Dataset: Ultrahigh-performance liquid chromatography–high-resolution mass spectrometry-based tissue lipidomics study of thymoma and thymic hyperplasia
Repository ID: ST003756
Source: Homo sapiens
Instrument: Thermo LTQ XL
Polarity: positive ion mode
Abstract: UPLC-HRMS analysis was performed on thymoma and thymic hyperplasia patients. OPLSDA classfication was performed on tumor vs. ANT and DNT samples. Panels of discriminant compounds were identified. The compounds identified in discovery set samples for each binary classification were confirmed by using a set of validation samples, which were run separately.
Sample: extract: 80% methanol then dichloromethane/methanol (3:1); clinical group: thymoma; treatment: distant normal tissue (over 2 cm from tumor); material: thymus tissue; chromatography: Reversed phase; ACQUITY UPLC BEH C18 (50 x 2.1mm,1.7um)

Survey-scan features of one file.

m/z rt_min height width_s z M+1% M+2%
512.502 4.43 1.9e6 9 1 35 5
102.127 4.47 3.2e5 7 - - -
102.127 4.51 3.2e5 7 - - -
462.145 4.58 4.7e5 11 1 42 21
102.127 4.60 3.2e5 5 1 6 -
429.404 4.60 8.6e4 132 - - -
102.127 4.64 3.3e5 3 - - -
132.101 4.64 8.8e4 11 - - -
102.127 4.68 3.2e5 5 - - -
118.085 4.68 9.6e4 13 - - -
177.033 4.70 1.2e5 26 - - -
174.160 4.70 8.7e4 13 - - -
132.101 4.72 8.8e4 8 - - -
436.341 4.85 1.1e5 132 1 17 -
102.127 4.87 3.3e5 23 - - -
675.543 4.98 2.4e6 10 1 42 8
102.127 5.07 2.8e5 6 - - -
177.033 5.09 1.1e5 21 - - -
701.559 5.15 2.3e6 11 1 44 9
754.537 5.18 1.8e5 9 1 31 6
121.122 5.18 8.7e4 9 - - -
830.569 5.24 4.3e5 10 1 50 8
121.122 5.24 9.1e4 5 - - -
726.528 5.35 8.6e4 7 1 32 8
1153.719 5.38 2.4e5 4 1 55 13
790.558 5.40 2.9e5 7 1 39 5
781.556 5.42 4.6e5 13 1 14 -
730.537 5.44 1.3e6 8 1 43 7
102.127 5.44 3.4e5 5 - - -
856.582 5.44 8.7e4 9 1 44 13
177.033 5.49 2.9e5 6 - - -
250.956 5.52 1.8e5 14 1 2 -
237.091 5.55 4.3e5 13 1 7 1
369.351 5.55 2.0e5 10 1 20 2
806.569 5.57 4.7e6 13 1 51 14
311.013 5.57 3.2e5 15 - - -
121.122 5.57 1.2e5 17 - - -
832.583 5.64 1.6e5 9 1 47 11
102.127 5.65 3.5e5 6 - - -
756.554 5.67 1.7e6 24 1 46 9
